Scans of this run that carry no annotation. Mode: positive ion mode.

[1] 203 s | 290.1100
140.0647,2 / 164.1083,14 / 165.1484,3 / 169.1112,13 / 185.1484,4 / 219.0662,19 / 220.1837,7 / 227.2058,16 / 244.2256,2 / 245.1762,4 / 251.2078,3 / 252.1954,9 / 253.1257,3 / 255.1684,3 / 257.0705,15 / 258.1064,25 / 272.2436,16 / 273.1010,100

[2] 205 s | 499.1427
189.0318,24 / 198.9930,20 / 245.0947,35 / 387.0174,31 / 443.0803,100 / 499.1423,8

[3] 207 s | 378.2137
95.0858,50 / 99.0447,87 / 115.0756,39 / 123.0810,76 / 128.9544,77 / 132.0965,64 / 142.0982,60 / 146.1121,100 / 164.0997,45 / 178.1051,45 / 206.1564,92 / 219.1068,58 / 232.2938,38 / 238.1252,76 / 346.1444,44 / 346.3482,66 / 360.1055,46 / 360.2582,49

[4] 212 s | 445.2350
237.1922,2 / 253.1466,4 / 255.1545,2 / 271.1862,18 / 313.2424,6 / 315.3433,3 / 363.0888,4 / 385.1422,6 / 387.2244,6 / 389.1293,5 / 399.3072,5 / 409.3492,9 / 412.3853,3 / 413.3350,16 / 426.4279,3 / 427.3072,61 / 428.3513,100 / 429.1552,17

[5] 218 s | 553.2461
123.0415,11 / 128.9540,8 / 137.0561,6 / 181.0842,7 / 193.0834,6 / 195.0425,21 / 209.0790,6 / 237.1113,5 / 251.1259,10 / 267.1224,6 / 286.8993,7 / 293.1377,5 / 295.1526,7 / 365.1873,5 / 369.1851,9 / 439.1286,55 / 495.1917,100 / 535.2785,5

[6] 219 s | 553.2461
423.2412,3 / 465.1929,3 / 493.2711,5 / 495.1567,100 / 509.2688,2 / 517.2213,2 / 535.3265,8

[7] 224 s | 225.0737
153.1578,2 / 165.1243,3 / 179.1619,3 / 189.1382,10 / 190.1265,100 / 207.1416,14

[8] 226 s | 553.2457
495.2081,100 / 535.2862,2

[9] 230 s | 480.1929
179.0457,4 / 423.0992,13 / 424.1679,7 / 462.5003,7 / 463.1865,100 / 463.8401,3 / 471.8918,7

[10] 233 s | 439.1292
165.0670,3 / 179.0382,2 / 195.0254,70 / 283.0756,7 / 313.1225,100 / 313.7964,3 / 351.1283,2 / 379.2177,4 / 383.0710,38 / 421.2547,6

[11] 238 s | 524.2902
444.3145,100 / 445.0164,3 / 452.7784,2 / 464.2101,4 / 479.2286,2 / 481.1842,3 / 506.2016,4 / 507.1585,46 / 515.9215,29

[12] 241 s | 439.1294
165.0234,4 / 179.1201,3 / 195.0167,72 / 209.1153,3 / 259.1635,3 / 283.1057,7 / 313.1255,100 / 383.0482,39 / 409.1900,2 / 421.2357,6

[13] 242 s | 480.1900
179.0470,4 / 400.2609,3 / 423.0789,12 / 424.1279,5 / 463.1411,100 / 471.7070,4

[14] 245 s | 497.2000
127.0160,11 / 181.0268,26 / 182.0304,10 / 195.0426,70 / 196.0461,29 / 197.0472,20 / 283.1108,10 / 284.1138,12 / 313.1213,20 / 314.1249,36 / 315.1272,22 / 369.1844,21 / 370.1875,66 / 371.1901,56 / 439.1301,19 / 440.1335,98 / 441.1355,100 / 497.1984,85

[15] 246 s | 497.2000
195.1119,4 / 369.2140,2 / 370.2360,9 / 371.2451,6 / 439.2505,21 / 440.2375,100 / 441.1424,78 / 497.1992,33

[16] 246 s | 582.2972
93.1064,5 / 120.9014,6 / 155.1157,6 / 187.8768,6 / 195.0420,21 / 244.9209,6 / 265.0499,6 / 369.1826,15 / 384.3136,6 / 408.3240,6 / 411.7007,6 / 439.1290,58 / 495.1916,100 / 575.1390,8

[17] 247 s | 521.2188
97.0641,88 / 123.9912,75 / 255.1138,100 / 353.0117,83 / 357.2338,79

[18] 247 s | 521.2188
277.1729,12 / 347.2158,10 / 363.2022,12 / 391.2224,10 / 407.2552,15 / 423.0124,9 / 433.1745,13 / 444.2519,47 / 447.2589,17 / 449.1288,10 / 461.2141,51 / 463.2792,36 / 477.2666,10 / 485.2582,10 / 503.2075,100 / 504.2464,33 / 512.7855,9 / 515.3748,23

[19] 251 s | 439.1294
165.1165,1 / 195.0220,20 / 209.0592,1 / 259.2339,1 / 283.1010,2 / 313.1756,28 / 383.0778,10 / 421.3561,1 / 439.1241,100

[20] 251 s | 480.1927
179.1011,4 / 423.1634,13 / 424.1671,6 / 463.2347,100 / 471.8763,3

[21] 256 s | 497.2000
127.0159,12 / 179.0476,10 / 181.0267,28 / 182.0302,10 / 195.0425,68 / 196.0459,34 / 197.0469,18 / 284.1140,12 / 313.1213,22 / 314.1246,35 / 315.1266,20 / 369.1839,20 / 370.1873,73 / 371.1899,46 / 439.1295,21 / 440.1331,100 / 441.1351,91 / 497.1981,76

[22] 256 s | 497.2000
195.0363,3 / 369.2085,2 / 370.2380,10 / 371.2174,5 / 439.2357,22 / 440.1845,100 / 441.1020,66

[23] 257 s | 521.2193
365.1759,17 / 417.1852,19 / 433.4763,15 / 444.3272,79 / 449.3775,16 / 459.4203,32 / 461.2837,82 / 462.2292,14 / 463.2979,34 / 473.0349,40 / 477.1841,26 / 485.2581,22 / 489.1948,15 / 502.5899,25 / 503.4230,100 / 504.4375,91 / 513.0255,14 / 515.6835,38

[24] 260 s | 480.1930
149.0364,5 / 179.0475,97 / 180.0509,12 / 181.0269,2 / 275.0085,4 / 313.1224,3 / 351.0396,14 / 369.1837,6 / 407.1039,100 / 423.1353,22 / 424.1384,12 / 463.1665,58

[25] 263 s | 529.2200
127.0159,80 / 128.0192,9 / 129.0202,17 / 179.0474,11 / 189.0318,17 / 197.0581,14 / 227.0689,74 / 228.0723,44 / 229.0734,47 / 241.0633,16 / 242.0668,11 / 243.0688,11 / 245.0948,33 / 246.0981,27 / 247.1001,22 / 401.2109,23 / 402.2135,23 / 403.2162,100

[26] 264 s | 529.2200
127.0036,7 / 197.0545,4 / 227.0693,54 / 228.0832,30 / 229.0696,20 / 245.0829,2 / 372.2053,3 / 373.1930,3 / 401.2746,32 / 402.2632,92 / 403.2022,100 / 472.2016,6 / 473.1606,7

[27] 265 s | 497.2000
127.0159,9 / 179.0475,9 / 181.0267,24 / 182.0301,9 / 195.0425,81 / 196.0458,36 / 197.0468,21 / 284.1140,13 / 313.1209,20 / 314.1245,34 / 315.1268,16 / 369.1843,19 / 370.1872,64 / 371.1898,42 / 439.1298,20 / 440.1331,100 / 441.1349,93 / 497.1984,74

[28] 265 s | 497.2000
195.0691,4 / 369.2692,2 / 370.2700,8 / 371.2711,5 / 439.3289,23 / 440.2571,100 / 441.1436,78 / 441.7711,2

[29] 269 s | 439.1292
165.0328,4 / 179.0334,3 / 194.9994,94 / 245.1553,3 / 259.0961,2 / 283.1546,6 / 313.1225,100 / 383.0481,49 / 409.2696,2

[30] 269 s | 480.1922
179.0296,6 / 423.1112,10 / 424.0913,6 / 463.1354,100 / 463.7659,2 / 471.8743,8 / 480.1859,4

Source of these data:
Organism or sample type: Homo sapiens
Instrument: LTQ Velos ETD
Study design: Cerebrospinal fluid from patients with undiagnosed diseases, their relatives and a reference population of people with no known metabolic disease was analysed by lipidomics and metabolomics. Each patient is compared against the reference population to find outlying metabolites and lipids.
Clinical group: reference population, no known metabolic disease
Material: cerebrospinal fluid
Method: LC-MS/MS lipidomics, positive mode
Study: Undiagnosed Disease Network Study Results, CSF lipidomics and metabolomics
